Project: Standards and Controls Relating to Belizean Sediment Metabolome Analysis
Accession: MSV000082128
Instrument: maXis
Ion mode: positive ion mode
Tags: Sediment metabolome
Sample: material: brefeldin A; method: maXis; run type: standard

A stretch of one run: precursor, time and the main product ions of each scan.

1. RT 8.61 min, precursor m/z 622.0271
```
149.948 7
169.004 5
185.977 4
237.150 5
266.008 4
269.935 4
334.142 6
356.885 4
359.788 4
370.711 6
372.735 5
378.885 9
381.046 5
384.360 4
393.966 5
418.872 5
431.122 4
434.222 9
435.911 4
457.972 9
467.929 8
469.062 5
509.824 4
513.723 4
540.010 13
554.744 5
605.391 4
622.030 100
```

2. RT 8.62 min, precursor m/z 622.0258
```
120.078 9
125.031 6
185.041 10
186.963 5
212.923 6
223.085 8
227.991 8
233.170 5
241.929 8
243.936 7
265.941 6
287.943 5
375.880 5
379.949 7
380.863 5
412.805 8
413.809 7
416.949 6
444.243 8
450.929 7
478.019 6
488.803 8
504.992 7
517.798 6
539.997 7
576.005 7
579.337 9
622.024 100
```

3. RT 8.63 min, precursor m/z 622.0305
```
82.944 8
190.974 7
203.965 7
206.958 6
248.910 9
265.911 7
287.952 6
308.753 5
322.734 8
352.940 5
362.785 6
366.406 5
373.971 12
375.210 6
413.983 7
415.085 6
416.659 5
416.792 7
436.356 6
466.739 6
491.291 7
520.804 6
526.970 7
540.000 7
541.008 7
558.023 8
582.287 6
622.030 100
```

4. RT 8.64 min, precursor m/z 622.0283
```
184.967 8
196.867 10
211.092 9
230.966 11
232.925 9
243.935 9
246.927 11
269.939 11
270.930 13
274.935 16
285.949 11
297.881 10
310.921 14
329.970 10
351.955 13
352.935 7
380.223 14
380.356 7
393.972 18
394.953 9
413.973 8
457.972 14
540.001 13
549.017 11
558.010 19
600.570 10
604.085 10
622.025 100
```

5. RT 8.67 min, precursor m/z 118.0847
```
117.097 5
117.959 13
118.083 100
```

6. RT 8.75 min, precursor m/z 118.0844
```
117.955 17
118.084 100
```

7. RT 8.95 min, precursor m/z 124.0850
```
123.038 9
123.085 9
124.084 100
```

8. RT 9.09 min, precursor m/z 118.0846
```
76.928 13
116.054 9
118.085 100
```

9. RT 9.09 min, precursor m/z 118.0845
```
78.979 15
118.084 100
```

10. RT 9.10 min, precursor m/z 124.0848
```
123.052 14
123.094 10
124.032 9
124.086 100
```

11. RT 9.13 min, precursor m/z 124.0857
```
102.948 8
107.069 7
124.085 100
```

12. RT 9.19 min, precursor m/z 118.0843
```
94.940 17
112.956 14
118.084 100
```

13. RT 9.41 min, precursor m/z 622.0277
```
82.942 11
161.039 8
195.107 14
209.964 9
212.915 7
228.909 10
274.932 12
287.948 8
289.852 10
295.950 9
303.960 7
311.949 13
346.686 9
384.015 8
408.691 9
412.769 8
413.985 8
414.953 11
424.679 8
451.243 8
498.690 9
559.727 7
561.506 8
578.968 8
615.829 9
619.420 13
620.414 8
622.029 100
```

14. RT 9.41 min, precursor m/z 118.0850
```
117.957 19
118.086 100
118.121 6
```

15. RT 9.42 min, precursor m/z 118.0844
```
117.957 26
118.085 100
```

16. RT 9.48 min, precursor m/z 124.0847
```
122.676 4
123.090 14
124.035 27
124.084 100
```

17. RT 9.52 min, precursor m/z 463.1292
```
149.042 18
167.054 21
199.941 6
207.032 9
209.033 8
215.065 7
223.060 100
224.054 11
225.043 33
226.047 10
227.020 10
264.089 8
281.049 34
283.035 9
285.166 7
297.082 14
298.892 7
299.061 65
300.072 18
301.060 7
303.180 7
355.068 12
356.070 6
371.106 21
372.098 8
390.723 8
414.815 7
430.097 7
```

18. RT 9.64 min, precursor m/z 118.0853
```
117.958 35
118.030 7
118.084 100
```

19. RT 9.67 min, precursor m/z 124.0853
```
123.095 6
123.949 4
124.038 15
124.086 100
```

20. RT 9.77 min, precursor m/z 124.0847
```
123.079 8
123.230 5
124.086 100
```

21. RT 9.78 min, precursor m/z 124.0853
```
83.058 10
95.086 14
97.027 9
115.967 11
124.084 100
```

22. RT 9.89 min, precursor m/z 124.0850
```
116.972 7
124.085 100
```

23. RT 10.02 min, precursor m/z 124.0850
```
84.943 8
102.970 6
124.084 100
```

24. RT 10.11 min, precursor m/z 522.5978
```
80.947 3
96.928 3
114.929 5
152.013 6
164.925 3
175.106 4
195.976 3
271.328 3
299.792 2
326.774 2
343.901 4
350.805 2
354.333 2
355.907 2
372.737 3
437.005 2
463.376 3
503.417 2
512.243 2
520.110 3
520.350 3
520.728 2
522.596 100
```

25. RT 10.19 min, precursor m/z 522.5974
```
156.888 2
168.033 2
194.033 5
200.886 2
208.858 2
221.019 3
268.969 1
270.313 3
271.331 2
286.813 3
292.995 2
310.725 1
325.096 2
351.917 2
354.914 2
355.071 2
382.728 2
384.760 2
404.213 3
407.288 2
435.017 2
461.954 2
478.795 2
487.777 3
508.001 4
519.010 2
520.953 1
522.597 100
```

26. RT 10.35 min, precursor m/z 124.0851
```
99.944 10
116.958 5
124.084 100
```

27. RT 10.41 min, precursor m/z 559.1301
```
162.101 5
179.073 4
198.858 4
207.035 4
210.962 6
223.056 9
225.045 22
281.047 5
285.012 16
285.059 6
295.003 5
297.078 4
299.052 9
300.068 4
301.090 5
357.063 5
367.231 6
370.773 5
371.091 5
372.108 5
373.100 13
394.932 4
405.832 5
459.713 5
522.642 5
557.370 6
557.561 5
559.128 100
```

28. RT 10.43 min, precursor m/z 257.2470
```
80.945 9
85.094 5
101.061 15
187.169 10
239.166 11
244.146 9
253.886 5
257.248 100
```

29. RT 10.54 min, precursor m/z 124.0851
```
81.033 6
83.056 9
109.070 3
113.963 5
124.086 100
```

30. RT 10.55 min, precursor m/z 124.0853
```
115.968 5
119.958 8
124.085 100
```

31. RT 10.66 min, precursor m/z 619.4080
```
80.947 3
165.088 3
180.872 3
189.097 4
203.977 4
204.972 3
214.117 3
225.923 3
231.095 4
245.158 3
248.082 6
270.833 3
287.121 4
304.152 9
305.161 3
383.956 3
448.291 3
459.886 4
475.254 10
540.007 3
559.069 3
562.636 3
585.366 3
587.381 14
588.373 4
588.398 5
589.379 3
619.407 100
```

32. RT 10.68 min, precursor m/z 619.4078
```
183.084 9
189.098 6
231.104 8
248.080 9
250.106 7
287.118 16
287.151 8
287.217 8
289.107 7
304.170 7
307.075 10
309.321 8
413.198 7
421.195 6
433.226 8
456.978 8
460.236 8
475.254 17
476.260 11
477.991 13
515.182 7
526.934 7
531.318 14
539.995 11
587.385 30
588.381 15
616.163 9
619.408 100
```

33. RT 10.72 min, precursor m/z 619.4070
```
118.968 5
186.947 4
190.102 7
207.139 5
215.095 4
218.149 4
248.083 6
287.122 11
288.070 5
288.116 5
295.125 5
304.148 16
305.157 4
309.058 4
330.157 5
335.324 5
335.877 6
400.736 4
419.202 10
475.247 13
476.258 8
500.994 5
517.309 5
540.002 6
546.341 7
587.376 26
588.388 12
619.404 100
```

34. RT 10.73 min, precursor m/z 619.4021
```
82.944 4
166.128 4
190.887 4
203.118 5
215.098 5
222.072 7
248.085 12
273.126 5
287.120 15
288.121 5
289.108 5
304.147 22
305.146 4
316.939 4
338.772 4
344.806 6
363.129 4
419.186 7
422.219 5
431.853 6
475.256 7
584.405 4
587.378 15
587.430 4
588.395 14
589.386 9
589.428 9
619.404 100
```

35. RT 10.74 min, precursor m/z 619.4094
```
80.947 4
82.940 4
175.992 4
207.940 4
214.130 4
231.061 5
231.095 4
250.114 5
256.817 3
262.116 4
273.168 4
287.114 10
288.121 5
304.145 10
306.140 3
372.918 5
453.253 4
469.847 4
475.259 5
476.255 5
531.311 5
559.507 3
587.384 17
588.350 5
588.392 13
589.367 4
617.129 3
619.407 100
```

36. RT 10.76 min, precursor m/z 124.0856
```
83.055 7
124.085 100
```

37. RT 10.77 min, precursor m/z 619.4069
```
101.060 5
123.079 4
190.101 4
206.965 3
214.119 3
218.151 3
231.079 4
234.068 3
245.158 3
246.938 3
254.999 3
287.124 14
301.107 3
304.148 8
325.200 6
363.126 3
419.171 7
427.751 3
475.254 5
476.269 6
477.261 3
519.520 3
545.325 3
551.134 4
587.331 4
587.385 26
588.379 13
619.407 100
```

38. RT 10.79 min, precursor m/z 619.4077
```
143.083 2
194.958 2
223.136 2
231.060 2
233.170 3
248.084 6
256.824 2
261.070 3
287.120 4
289.963 2
304.148 13
307.067 3
340.114 3
419.195 5
420.187 3
475.255 9
476.258 4
489.284 3
512.828 3
531.316 4
554.043 3
577.226 2
581.733 3
587.373 16
588.389 11
589.383 4
616.377 3
619.407 100
```

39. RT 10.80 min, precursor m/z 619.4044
```
80.946 6
101.094 3
117.064 3
161.073 4
161.096 7
176.104 3
189.069 3
190.104 4
228.119 5
231.056 5
248.077 8
283.107 3
287.120 19
288.123 3
304.147 11
323.204 4
324.058 4
363.131 5
419.196 9
429.258 4
475.249 9
476.250 5
545.504 3
587.378 27
588.384 4
589.373 7
616.203 6
619.406 100
```

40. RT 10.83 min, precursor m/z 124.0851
```
95.046 10
124.087 100
```

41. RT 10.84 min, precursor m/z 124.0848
```
84.935 4
107.059 4
115.964 5
124.085 100
```

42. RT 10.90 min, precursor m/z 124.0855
```
97.073 5
97.131 7
124.085 100
```

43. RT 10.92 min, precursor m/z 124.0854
```
83.058 4
107.061 3
124.085 100
```

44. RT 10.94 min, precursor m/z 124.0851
```
107.057 5
124.086 100
```

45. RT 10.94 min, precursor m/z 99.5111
```
87.004 65
88.006 100
98.007 39
```

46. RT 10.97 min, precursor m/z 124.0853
```
115.963 3
124.085 100
```

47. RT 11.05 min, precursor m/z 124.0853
```
90.945 5
107.058 2
124.084 100
```

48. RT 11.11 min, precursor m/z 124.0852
```
83.059 3
124.086 100
```

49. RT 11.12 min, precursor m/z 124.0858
```
123.093 20
124.085 100
```

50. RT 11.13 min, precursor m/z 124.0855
```
115.933 3
124.085 100
```

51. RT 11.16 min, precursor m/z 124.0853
```
83.061 15
99.945 5
115.962 7
124.086 100
```
